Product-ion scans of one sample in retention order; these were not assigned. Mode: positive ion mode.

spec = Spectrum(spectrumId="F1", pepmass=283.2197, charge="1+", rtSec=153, mz=[57.0844, 60.0593, 62.0750, 63.0760, 71.0983, 172.0943, 198.0043, 214.2224, 227.1207, 268.3157], intensity=[919, 626, 181, 310, 255, 292, 234, 917, 999, 856])

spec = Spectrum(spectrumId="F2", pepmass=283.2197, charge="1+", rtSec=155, mz=[90.0603, 111.0604, 133.0867, 199.1534, 213.0908, 268.1241, 268.1724, 268.2968], intensity=[209, 246, 999, 492, 852, 576, 393, 116])

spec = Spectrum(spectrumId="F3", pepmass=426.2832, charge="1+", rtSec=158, mz=[87.0433, 165.1114, 193.1487, 227.1315, 239.1615, 256.2689, 310.3135, 316.0914, 354.3377, 355.2633, 391.3068, 395.2302, 411.2410, 426.2889], intensity=[46, 29, 23, 37, 40, 11, 33, 20, 190, 15, 16, 22, 27, 999])

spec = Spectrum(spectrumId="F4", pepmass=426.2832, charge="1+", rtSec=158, mz=[62.0580, 81.0324, 86.0972, 106.0838, 133.0819, 147.0702, 184.2058, 211.1500, 218.1591, 220.1751, 249.1881, 256.2694, 258.0711, 324.3170, 336.3329, 354.3339, 354.3760, 355.1460, 355.3395, 356.3460, 358.3236, 390.3190, 390.6858, 392.3058, 393.3147, 411.2439, 426.2870], intensity=[106, 75, 53, 51, 28, 27, 91, 100, 48, 25, 24, 47, 64, 43, 37, 999, 93, 22, 324, 32, 84, 204, 22, 134, 27, 74, 850])

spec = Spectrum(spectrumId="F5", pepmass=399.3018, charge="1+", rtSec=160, mz=[157.0113, 199.1486, 217.0378, 259.1533, 265.9678, 269.1307, 278.8186, 338.3362], intensity=[764, 999, 284, 734, 867, 524, 265, 702])

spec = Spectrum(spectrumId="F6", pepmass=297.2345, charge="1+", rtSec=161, mz=[213.2114, 281.0456, 282.2700, 297.2384], intensity=[21, 19, 53, 999])

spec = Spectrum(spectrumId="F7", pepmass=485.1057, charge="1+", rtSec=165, mz=[179.0844, 272.9154, 291.2234, 470.3145, 485.1115], intensity=[12, 6, 5, 8, 999])

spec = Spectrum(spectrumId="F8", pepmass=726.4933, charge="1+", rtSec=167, mz=[59.0495, 87.0442, 120.9648, 164.0075, 191.0289, 203.1251, 212.0908, 242.2822, 254.0173, 271.1068, 323.2127, 332.2474, 355.2106, 369.2124, 413.2548, 440.3136, 503.3016, 515.1730, 563.5077, 564.5015, 585.4812, 586.4848, 587.4986, 589.5130, 589.5543, 603.5137, 605.4898, 666.5243, 683.4557, 684.4632, 684.4940, 686.4382, 726.5022], intensity=[11, 16, 66, 433, 25, 19, 12, 17, 12, 14, 19, 11, 24, 38, 15, 26, 9, 11, 31, 12, 103, 23, 19, 70, 15, 10, 15, 14, 111, 15, 20, 10, 999])

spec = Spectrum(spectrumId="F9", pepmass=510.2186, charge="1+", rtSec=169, mz=[73.0304, 84.0763, 123.1150, 179.0786, 198.1464, 245.1712, 254.2442, 256.2577, 268.1440, 268.3022, 311.1895, 312.1691, 318.2528, 326.0344, 327.1607, 346.3261, 400.8040, 454.3226, 477.2304, 478.3345, 493.3942, 493.4861, 494.2630, 495.1838, 496.2012, 510.2214], intensity=[47, 52, 46, 17, 17, 16, 33, 21, 32, 15, 44, 58, 32, 14, 30, 33, 14, 28, 20, 14, 27, 18, 14, 22, 23, 999])

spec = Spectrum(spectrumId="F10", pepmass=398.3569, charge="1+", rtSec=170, mz=[87.0416, 215.1301, 254.0314, 281.0519, 298.6847, 316.2191, 338.3344, 338.9842, 339.3479, 398.3604], intensity=[35, 6, 12, 13, 13, 13, 44, 11, 33, 999])

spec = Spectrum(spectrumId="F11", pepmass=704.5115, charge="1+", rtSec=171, mz=[81.0704, 127.8471, 135.1133, 233.1734, 233.2256, 294.2755, 386.2620, 390.1726, 561.6488, 563.5047, 563.8143, 563.8859, 564.5054, 564.5863, 565.2931, 565.5062, 566.2386, 597.4892, 620.9495, 702.2732, 704.5170], intensity=[84, 52, 64, 42, 39, 27, 37, 71, 52, 689, 31, 66, 380, 57, 17, 86, 75, 23, 43, 23, 999])

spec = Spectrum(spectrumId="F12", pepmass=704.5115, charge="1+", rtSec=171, mz=[57.0683, 82.0756, 95.0873, 140.0673, 155.0105, 178.1260, 239.2380, 240.2391, 263.1015, 294.2753, 295.2906, 325.2694, 394.2346, 400.2460, 454.3018, 563.3885, 563.5021, 563.5804, 563.7732, 563.9128, 564.5057, 565.5084, 569.5679, 704.5157], intensity=[27, 75, 27, 37, 24, 77, 26, 24, 34, 28, 32, 44, 27, 48, 31, 25, 999, 31, 21, 31, 481, 123, 24, 70])

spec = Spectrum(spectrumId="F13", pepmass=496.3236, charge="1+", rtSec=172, mz=[70.0638, 102.0906, 175.0402, 207.0326, 212.2391, 213.2430, 230.2464, 232.0707, 241.2657, 249.1478, 256.2635, 256.8561, 257.2640, 270.2430, 274.2709, 292.0980, 311.2849, 312.1688, 330.2798, 331.2817, 332.3033, 444.1872, 453.3287, 479.2049, 481.3167, 496.3281], intensity=[17, 64, 19, 22, 31, 22, 31, 7, 38, 55, 351, 14, 51, 21, 32, 55, 52, 34, 51, 22, 16, 7, 24, 31, 19, 999])

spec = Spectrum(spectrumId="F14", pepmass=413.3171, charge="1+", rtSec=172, mz=[96.0415, 316.7922, 413.3212], intensity=[131, 33, 999])

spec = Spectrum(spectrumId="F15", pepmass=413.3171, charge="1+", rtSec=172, mz=[62.9792, 89.0431, 133.0503, 148.0844, 150.1092, 158.0619, 178.0824, 312.3216, 355.3408, 370.1587, 385.9156, 398.3422, 413.3193], intensity=[114, 130, 69, 150, 61, 121, 60, 51, 90, 115, 65, 31, 999])

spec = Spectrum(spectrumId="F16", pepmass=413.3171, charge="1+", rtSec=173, mz=[57.0695, 60.0424, 87.0485, 105.0423, 129.0657, 142.9508, 154.0713, 328.9559], intensity=[350, 266, 957, 999, 260, 104, 76, 501])

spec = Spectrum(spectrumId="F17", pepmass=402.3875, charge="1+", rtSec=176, mz=[71.0832, 132.0452, 155.1753, 165.1072, 175.1680, 184.8909, 228.9513, 296.3315, 308.2828, 338.9908, 340.2589, 340.3508, 341.3532, 402.3925], intensity=[48, 112, 38, 29, 19, 57, 20, 23, 36, 27, 73, 85, 72, 999])

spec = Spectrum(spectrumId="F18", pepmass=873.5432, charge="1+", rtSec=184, mz=[638.1008, 685.4964, 717.5106, 776.4479, 827.6235, 868.3256, 871.2836, 873.5505], intensity=[11, 30, 34, 23, 11, 11, 6, 999])

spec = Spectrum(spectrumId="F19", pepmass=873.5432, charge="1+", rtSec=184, mz=[173.1284, 380.2109, 478.5384, 484.2823, 503.1147, 548.8006, 576.4961, 577.5345, 591.3238, 603.5344, 673.4818, 711.5101, 727.0109, 731.4517, 789.6005, 868.3160, 868.7877, 870.3246, 873.5535], intensity=[16, 14, 11, 27, 51, 18, 20, 20, 24, 30, 67, 16, 15, 11, 20, 9, 16, 12, 999])

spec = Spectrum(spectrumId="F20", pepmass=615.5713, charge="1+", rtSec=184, mz=[313.1504, 612.8254, 615.5783], intensity=[7, 10, 999])

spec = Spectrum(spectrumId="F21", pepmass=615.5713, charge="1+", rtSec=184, mz=[122.9711, 209.0479, 243.2812, 284.2605, 295.1000, 391.3159, 401.9398, 413.1219, 483.2896, 485.3378, 504.2315, 555.0998, 599.4136, 612.1089, 615.5783], intensity=[11, 20, 15, 12, 5, 14, 13, 9, 9, 13, 13, 14, 8, 8, 999])

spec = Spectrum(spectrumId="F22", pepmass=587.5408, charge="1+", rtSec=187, mz=[545.9841, 587.5472], intensity=[9, 999])

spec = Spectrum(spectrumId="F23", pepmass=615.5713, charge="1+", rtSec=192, mz=[203.0906, 204.1413, 376.2496, 579.4532, 615.5776], intensity=[19, 9, 10, 22, 999])

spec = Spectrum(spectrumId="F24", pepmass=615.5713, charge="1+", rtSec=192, mz=[219.1753, 223.0623, 303.2549, 351.2346, 376.2697, 477.1710, 483.4286, 557.7468, 563.2516, 615.5769], intensity=[27, 13, 9, 15, 14, 15, 8, 7, 23, 999])

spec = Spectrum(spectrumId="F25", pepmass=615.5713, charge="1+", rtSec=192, mz=[179.1047, 209.0356, 219.1745, 223.0569, 259.1289, 286.0881, 336.3236, 353.7911, 357.2550, 358.2586, 387.2620, 401.2848, 501.3907, 615.5788], intensity=[29, 46, 22, 28, 48, 29, 52, 12, 39, 58, 6, 23, 30, 999])

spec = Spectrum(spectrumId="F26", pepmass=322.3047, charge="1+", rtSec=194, mz=[322.3083, 322.5181], intensity=[999, 14])

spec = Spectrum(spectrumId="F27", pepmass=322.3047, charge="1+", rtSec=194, mz=[67.0555, 72.0912, 84.0808, 305.0917, 322.3089], intensity=[92, 153, 87, 51, 999])

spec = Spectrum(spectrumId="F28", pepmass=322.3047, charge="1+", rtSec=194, mz=[56.0471, 57.0718, 84.0814, 85.0781, 85.1032, 86.0887, 91.0511, 140.1057], intensity=[464, 974, 999, 227, 373, 438, 493, 53])

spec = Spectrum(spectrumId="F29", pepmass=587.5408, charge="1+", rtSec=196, mz=[242.2817, 587.5483], intensity=[9, 999])

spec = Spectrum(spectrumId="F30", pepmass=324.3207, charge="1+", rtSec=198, mz=[85.0271, 95.0868, 324.3236], intensity=[128, 115, 999])

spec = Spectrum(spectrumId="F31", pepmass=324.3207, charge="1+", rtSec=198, mz=[95.0800, 129.0173, 133.0866, 310.3106, 324.3228], intensity=[47, 86, 120, 54, 999])

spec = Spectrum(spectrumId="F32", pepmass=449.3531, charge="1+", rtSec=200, mz=[71.0859, 95.0479, 133.0825, 151.0970, 152.0960, 201.0752, 292.2523, 337.2310, 338.2330, 346.0175, 349.1769, 351.2268, 449.3547], intensity=[61, 46, 5, 91, 67, 46, 66, 165, 45, 57, 8, 28, 999])

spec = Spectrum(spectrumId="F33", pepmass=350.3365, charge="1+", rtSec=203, mz=[57.0665, 60.0424, 83.0871, 84.0789, 350.3380], intensity=[85, 47, 10, 241, 999])

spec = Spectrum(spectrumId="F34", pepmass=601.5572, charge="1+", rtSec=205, mz=[601.4526, 601.5140, 601.5633], intensity=[9, 9, 999])

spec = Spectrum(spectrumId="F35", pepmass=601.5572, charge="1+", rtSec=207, mz=[601.5661], intensity=[999])

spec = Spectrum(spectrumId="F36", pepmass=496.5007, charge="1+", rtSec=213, mz=[212.2336, 213.2370, 226.9478, 230.2463, 231.0363, 231.2424, 240.2751, 241.2749, 243.2268, 258.2798, 283.2647, 298.2727, 311.2853, 362.8850, 482.2979, 494.0856, 494.5007, 494.5738, 496.5069], intensity=[63, 15, 17, 28, 6, 13, 28, 19, 9, 58, 9, 8, 23, 41, 11, 6, 7, 5, 999])

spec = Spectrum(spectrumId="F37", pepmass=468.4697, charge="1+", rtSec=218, mz=[62.0574, 95.0836, 129.9865, 173.0782, 197.0665, 202.2166, 203.1662, 212.2330, 217.1785, 226.9476, 230.2489, 231.2480, 283.2655, 424.3436, 453.4254, 468.4747], intensity=[13, 25, 8, 9, 21, 60, 9, 58, 9, 12, 132, 34, 7, 6, 15, 999])

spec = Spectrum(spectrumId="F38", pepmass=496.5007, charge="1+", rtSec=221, mz=[95.0875, 203.1400, 212.2404, 212.7979, 213.2389, 226.9512, 240.2634, 279.2349, 311.2912, 312.2847, 402.1058, 430.9131, 494.7386, 496.5042], intensity=[6, 23, 109, 14, 28, 10, 19, 14, 46, 14, 12, 18, 18, 999])

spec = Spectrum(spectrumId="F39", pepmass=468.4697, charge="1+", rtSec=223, mz=[83.0834, 85.1002, 177.1104, 212.2371, 230.2575, 231.2447, 265.9619, 333.9432, 401.9428, 468.4727], intensity=[124, 71, 102, 45, 53, 120, 172, 60, 10, 999])

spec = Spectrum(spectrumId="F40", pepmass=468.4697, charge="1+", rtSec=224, mz=[85.0989, 109.1044, 115.0729, 129.9886, 158.9630, 159.0891, 202.2184, 212.2392, 213.2373, 228.2352, 229.2353, 230.2473, 230.2781, 231.2451, 255.2303, 265.9597, 274.2851, 283.2582, 295.2619, 345.3105, 424.3445, 450.4475, 451.4970, 468.4729], intensity=[118, 67, 104, 94, 185, 84, 87, 209, 123, 249, 49, 643, 43, 142, 29, 115, 46, 218, 29, 66, 93, 43, 30, 999])

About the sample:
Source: Antarctic bacteria
Instrument: Agilent QTOF
Sample: medium: ISP2; treatment: untreated control
Data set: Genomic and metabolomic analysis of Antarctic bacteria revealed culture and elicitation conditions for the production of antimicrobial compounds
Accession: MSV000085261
